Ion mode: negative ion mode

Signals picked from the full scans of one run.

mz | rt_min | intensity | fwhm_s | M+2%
204.882 | 13.21 | 2.2e1 | 3 | -
146.890 | 13.21 | 2.2e1 | 7 | -
176.852 | 13.21 | 2.1e1 | 18 | -
506.686 | 13.21 | 5.1e0 | 9 | -
101.964 | 13.23 | 2.2e1 | 48 | -
418.773 | 13.23 | 1.4e1 | 14 | -
184.883 | 13.23 | 1.2e1 | 11 | -
143.893 | 13.25 | 1.8e1 | 43 | -
117.925 | 13.26 | 2.6e1 | 11 | -
144.916 | 13.26 | 2.1e1 | 33 | -
206.871 | 13.26 | 1.1e1 | 15 | -
118.927 | 13.28 | 1.4e1 | 8 | -
158.932 | 13.28 | 1.1e1 | 6 | -
119.922 | 13.28 | 7.1e0 | 7 | -
330.825 | 13.28 | 5.1e0 | 11 | -
142.887 | 13.30 | 2.0e1 | 13 | -
527.692 | 13.30 | 1.1e1 | 7 | -
159.887 | 13.32 | 4.1e1 | 6 | -
156.890 | 13.32 | 3.9e1 | 17 | -
144.887 | 13.32 | 3.0e1 | 20 | -
102.963 | 13.32 | 1.7e1 | 19 | -
114.930 | 13.32 | 1.3e1 | 24 | -
188.875 | 13.32 | 1.0e1 | 8 | -
118.892 | 13.32 | 8.1e0 | 15 | -
146.925 | 13.33 | 1.6e1 | 30 | -
262.805 | 13.33 | 1.5e1 | 14 | -
317.742 | 13.33 | 1.0e1 | 10 | -
593.137 | 13.35 | 2.0e1 | 8 | -
243.853 | 13.35 | 1.1e1 | 9 | -
167.966 | 13.35 | 7.1e0 | 7 | -
174.893 | 13.37 | 2.2e1 | 13 | -
136.890 | 13.37 | 1.2e1 | 18 | -
104.929 | 13.38 | 1.2e1 | 8 | -
136.885 | 13.38 | 1.1e1 | 9 | -
296.791 | 13.38 | 1.0e1 | 13 | -
214.827 | 13.38 | 6.1e0 | 6 | -
158.888 | 13.40 | 3.7e1 | 92 | -
156.888 | 13.40 | 3.6e1 | 24 | -
310.172 | 13.40 | 1.1e1 | 7 | -
123.965 | 13.40 | 1.1e1 | 16 | -
296.863 | 13.40 | 9.3e0 | 9 | -
429.793 | 13.42 | 2.1e1 | 8 | -
166.886 | 13.42 | 1.6e1 | 10 | -
127.928 | 13.42 | 8.6e0 | 12 | -
301.788 | 13.42 | 5.6e0 | 5 | -
201.886 | 13.43 | 2.8e1 | 41 | -
344.846 | 13.43 | 2.2e1 | 7 | -
488.770 | 13.43 | 1.5e1 | 17 | -
187.882 | 13.43 | 1.2e1 | 7 | -
146.895 | 13.45 | 3.4e1 | 35 | -
815.480 | 13.45 | 1.6e1 | 12 | -
134.890 | 13.45 | 1.5e1 | 29 | -
713.152 | 13.45 | 1.2e1 | 7 | -
593.150 | 13.47 | 1.9e1 | 9 | -
763.555 | 13.47 | 5.1e0 | 6 | -
182.929 | 13.49 | 1.0e1 | 16 | -
113.922 | 13.49 | 1.0e1 | 41 | -
478.711 | 13.49 | 9.4e0 | 11 | -
173.886 | 13.49 | 8.3e0 | 16 | -
140.895 | 13.50 | 1.5e1 | 14 | -
538.708 | 13.50 | 8.1e0 | 13 | -
129.932 | 13.50 | 6.1e0 | 14 | -
234.819 | 13.52 | 7.1e0 | 10 | -
161.887 | 13.54 | 3.6e1 | 50 | -
593.133 | 13.54 | 1.8e1 | 6 | -
238.858 | 13.54 | 1.5e1 | 10 | -
189.847 | 13.54 | 1.2e1 | 22 | -
214.830 | 13.54 | 7.1e0 | 11 | -
217.821 | 13.54 | 7.1e0 | 6 | -
256.821 | 13.55 | 2.4e1 | 15 | -
220.825 | 13.55 | 1.4e1 | 8 | -
184.886 | 13.55 | 1.1e1 | 15 | -
145.890 | 13.55 | 1.1e1 | 6 | -
101.929 | 13.57 | 2.0e1 | 19 | -
490.779 | 13.57 | 1.2e1 | 9 | -
158.930 | 13.59 | 1.2e1 | 12 | -
142.887 | 13.60 | 2.3e1 | 18 | -
136.885 | 13.60 | 1.5e1 | 13 | -
125.921 | 13.60 | 7.1e0 | 4 | -
104.926 | 13.62 | 1.6e1 | 21 | -
156.892 | 13.64 | 4.1e1 | 21 | -
169.875 | 13.64 | 7.1e0 | 10 | -
594.160 | 13.66 | 7.2e0 | 8 | -
208.863 | 13.66 | 7.1e0 | 5 | -
240.861 | 13.67 | 2.0e1 | 6 | -
167.967 | 13.69 | 9.1e0 | 20 | -
264.896 | 13.69 | 8.1e0 | 10 | -
123.969 | 13.69 | 7.7e0 | 15 | -
270.857 | 13.71 | 1.3e1 | 6 | -
199.846 | 13.71 | 9.1e0 | 6 | -
418.782 | 13.71 | 9.1e0 | 12 | -
768.534 | 13.71 | 5.1e0 | 9 | -
250.860 | 13.72 | 6.1e0 | 8 | -
242.895 | 13.74 | 1.7e1 | 18 | -
178.845 | 13.76 | 1.3e1 | 7 | -
174.891 | 13.76 | 1.2e1 | 11 | -
529.714 | 13.77 | 1.5e1 | 12 | -
178.879 | 13.77 | 7.1e0 | 4 | -
112.985 | 13.79 | 1.8e1 | 13 | -
204.883 | 13.79 | 1.4e1 | 7 | -
486.278 | 13.79 | 1.2e1 | 15 | -
192.878 | 13.79 | 6.1e0 | 7 | -
174.859 | 13.81 | 3.6e1 | 20 | -
102.931 | 13.81 | 3.3e1 | 42 | -
531.705 | 13.81 | 1.2e1 | 8 | -
490.774 | 13.81 | 1.0e1 | 6 | -
184.898 | 13.81 | 7.1e0 | 12 | -
176.854 | 13.83 | 2.7e1 | 6 | -
180.935 | 13.84 | 1.5e1 | 6 | -
353.191 | 13.84 | 9.1e0 | 7 | -
102.962 | 13.86 | 2.2e1 | 20 | -
216.844 | 13.86 | 1.1e1 | 9 | -
206.871 | 13.86 | 1.0e1 | 9 | -
264.907 | 13.86 | 8.9e0 | 9 | -
146.891 | 13.88 | 3.0e1 | 7 | -
123.968 | 13.88 | 1.0e1 | 5 | -
325.177 | 13.88 | 1.0e1 | 15 | -
126.898 | 13.88 | 1.0e1 | 9 | -
176.892 | 13.88 | 9.2e0 | 15 | -
174.894 | 13.89 | 1.2e1 | 18 | -
199.854 | 13.89 | 1.1e1 | 9 | -
270.863 | 13.89 | 1.1e1 | 7 | -
342.848 | 13.91 | 2.1e1 | 10 | -
112.982 | 13.91 | 1.9e1 | 12 | -
239.861 | 13.91 | 9.1e0 | 6 | -
134.891 | 13.94 | 1.8e1 | 9 | -
102.933 | 13.96 | 2.3e1 | 7 | -
144.916 | 13.96 | 1.5e1 | 12 | -
160.927 | 13.96 | 1.3e1 | 36 | -
113.922 | 13.96 | 1.1e1 | 9 | -
316.853 | 13.96 | 9.8e0 | 10 | -
299.249 | 13.96 | 5.1e0 | 7 | -
485.268 | 13.98 | 3.0e1 | 9 | -
144.890 | 13.98 | 2.0e1 | 13 | -
184.894 | 13.98 | 1.3e1 | 7 | -
490.777 | 13.98 | 1.1e1 | 8 | -
186.885 | 13.98 | 8.1e0 | 8 | -
146.894 | 14.00 | 2.7e1 | 8 | -
142.884 | 14.00 | 1.8e1 | 10 | -
176.851 | 14.00 | 1.5e1 | 7 | -
126.901 | 14.00 | 1.3e1 | 10 | -
138.885 | 14.00 | 8.1e0 | 8 | -
187.887 | 14.00 | 7.1e0 | 4 | -
202.887 | 14.01 | 3.7e1 | 36 | -
593.139 | 14.01 | 2.4e1 | 6 | -
137.005 | 14.01 | 1.1e1 | 6 | -
175.855 | 14.01 | 6.1e0 | 9 | -
330.815 | 14.01 | 4.8e0 | 9 | -
340.849 | 14.03 | 2.1e1 | 14 | -
240.856 | 14.05 | 1.7e1 | 10 | -
174.857 | 14.08 | 2.8e1 | 31 | -
344.850 | 14.08 | 2.1e1 | 10 | -
260.807 | 14.08 | 1.5e1 | 7 | -
342.840 | 14.08 | 1.4e1 | 7 | -
113.925 | 14.08 | 1.2e1 | 31 | -
204.881 | 14.08 | 8.6e0 | 9 | -
486.286 | 14.08 | 8.1e0 | 11 | -
429.277 | 14.08 | 6.1e0 | 8 | -
190.886 | 14.10 | 1.2e1 | 6 | -
130.989 | 14.10 | 6.1e0 | 5 | -
136.887 | 14.11 | 1.1e1 | 9 | -
114.930 | 14.11 | 9.1e0 | 11 | -
182.932 | 14.13 | 1.2e1 | 10 | -
201.883 | 14.15 | 2.4e1 | 5 | -
244.847 | 14.15 | 1.7e1 | 10 | -
256.818 | 14.15 | 1.2e1 | 9 | -
144.919 | 14.17 | 2.0e1 | 30 | -
360.709 | 14.18 | 8.1e0 | 6 | -
477.141 | 14.18 | 5.1e0 | 4 | -
593.150 | 14.20 | 2.9e1 | 13 | -
815.495 | 14.22 | 1.5e1 | 11 | -
583.109 | 14.22 | 8.1e0 | 10 | -
190.881 | 14.23 | 9.8e0 | 11 | -
119.919 | 14.27 | 4.1e0 | 12 | -
184.886 | 14.28 | 1.1e1 | 8 | -
637.123 | 14.28 | 7.1e0 | 6 | -
176.848 | 14.30 | 1.3e1 | 8 | -
117.926 | 14.32 | 2.1e1 | 10 | -
320.741 | 14.32 | 1.0e1 | 7 | -
244.853 | 14.34 | 1.6e1 | 5 | -
167.968 | 14.34 | 1.1e1 | 33 | -
146.894 | 14.35 | 1.9e1 | 18 | -
262.801 | 14.35 | 1.7e1 | 6 | -
242.895 | 14.35 | 1.4e1 | 10 | -
102.962 | 14.37 | 1.5e1 | 16 | -
713.164 | 14.40 | 1.7e1 | 29 | -
176.892 | 14.40 | 6.1e0 | 7 | -
242.860 | 14.42 | 1.8e1 | 7 | -
429.787 | 14.42 | 1.2e1 | 10 | -
126.899 | 14.42 | 1.2e1 | 10 | -
123.967 | 14.42 | 9.1e0 | 10 | -
112.981 | 14.44 | 2.3e1 | 18 | -
180.937 | 14.44 | 2.0e1 | 16 | -
136.889 | 14.44 | 1.7e1 | 9 | -
201.887 | 14.45 | 2.7e1 | 16 | -
594.143 | 14.45 | 1.2e1 | 11 | -
102.932 | 14.47 | 1.9e1 | 43 | -
176.849 | 14.47 | 1.7e1 | 9 | -
180.933 | 14.49 | 3.3e1 | 11 | -
244.851 | 14.49 | 2.5e1 | 9 | -
